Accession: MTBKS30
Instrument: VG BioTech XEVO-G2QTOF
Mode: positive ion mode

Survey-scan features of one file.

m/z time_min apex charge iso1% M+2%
163.042 2.48 3.0e2 - - -
163.039 2.69 5.2e3 1 10 -
107.048 2.69 1.7e2 - - -
145.028 2.70 2.3e3 1 11 -
135.044 2.70 1.6e3 - - -
117.034 2.70 1.6e3 1 8 -
164.041 2.70 5.9e2 - - -
77.039 2.70 1.4e2 - - -
89.039 2.71 9.3e2 1 11 -
146.037 2.71 1.4e2 - - -
136.044 2.71 1.2e2 - - -
79.054 2.73 1.4e2 - - -
165.045 2.73 9.2e1 - - -
127.036 2.88 2.1e1 - - -
611.158 2.91 3.6e2 - - -
627.165 2.92 4.5e2 1 25 -
449.105 2.92 2.0e1 - - -
774.210 2.92 4.9e2 - - -
467.121 2.92 1.2e2 - - -
612.151 2.92 7.2e1 - - -
467.094 2.92 5.7e1 - - -
303.051 2.93 2.8e3 1 14 -
627.150 2.93 4.8e2 - - -
85.026 2.93 3.5e1 - - -
465.104 2.94 2.3e3 1 23 -
773.215 2.94 1.6e3 1 33 12
611.166 2.94 3.0e2 - - -
85.031 2.96 5.6e1 - - -
305.061 2.96 4.9e1 - - -
773.202 2.99 3.2e2 - - -
595.166 3.05 8.5e2 - - -
85.030 3.05 1.6e2 - - -
147.068 3.05 1.4e2 - - -
147.059 3.05 6.9e1 - - -
287.055 3.06 7.3e3 1 17 -
449.108 3.06 6.4e3 1 25 -
757.218 3.06 3.8e3 1 43 5
611.162 3.06 1.8e3 1 27 7
129.052 3.06 1.5e2 - - -
85.026 3.07 1.3e2 - - -
612.134 3.07 4.9e1 - - -
287.055 3.14 7.6e3 1 20 -
449.107 3.14 6.5e3 1 25 -
757.218 3.14 4.6e3 1 35 11
611.162 3.14 2.0e3 1 27 -
595.167 3.14 8.5e2 - - -
612.157 3.14 5.1e2 - - -
452.114 3.14 4.5e1 - - -
85.029 3.15 2.2e2 - - -
596.153 3.18 9.0e1 - - -
177.054 3.22 9.3e2 1 8 -
145.028 3.23 1.4e3 1 13 -
134.034 3.23 7.4e1 - - -
89.038 3.24 1.8e2 - - -
149.057 3.25 1.2e2 - - -
145.031 3.32 1.2e2 - - -
209.151 3.41 7.7e1 - - -
125.095 3.42 2.6e1 - - -
86.096 3.54 1.0e3 1 9 -
235.180 3.55 1.6e3 - - -
236.182 3.56 2.9e2 - - -
235.184 3.63 9.2e1 - - -
449.104 3.91 1.3e2 - - -
71.050 3.91 1.1e2 - - -
127.039 3.91 1.0e2 - - -
303.050 3.92 1.9e4 1 18 -
465.103 3.92 2.5e3 1 22 -
147.064 3.92 2.7e2 - - -
129.055 3.93 4.5e2 - - -
85.029 3.93 3.9e2 - - -
613.163 3.93 2.2e2 - - -
611.161 3.94 2.1e3 - - -
450.103 3.94 4.0e1 - - -
466.100 3.95 3.1e2 - - -
145.051 3.95 6.7e1 - - -
303.046 4.01 8.1e2 - - -
449.108 4.09 9.0e2 - - -
147.064 4.09 2.1e2 - - -
289.063 4.09 1.6e2 - - -
287.055 4.10 7.6e3 - - -
85.029 4.10 2.5e2 - - -
596.172 4.11 4.3e2 - - -
129.054 4.12 2.4e2 - - -
287.054 4.19 1.7e4 1 21 4
449.107 4.19 2.6e3 1 27 7
595.166 4.19 2.4e3 1 43 -
129.054 4.19 5.2e2 - - -
71.049 4.19 1.4e2 - - -
433.110 4.20 2.1e2 - - -
85.028 4.20 4.6e2 - - -
147.064 4.20 3.1e2 - - -
145.052 4.20 1.0e2 - - -
287.021 4.22 1.2e2 - - -
596.201 4.23 6.0e1 - - -
289.062 4.27 2.5e1 - - -
133.101 4.38 2.3e2 - - -
625.147 4.43 1.5e2 - - -
933.267 4.45 5.1e2 1 45 -
788.212 4.45 6.7e1 - - -
177.056 4.47 2.5e2 - - -
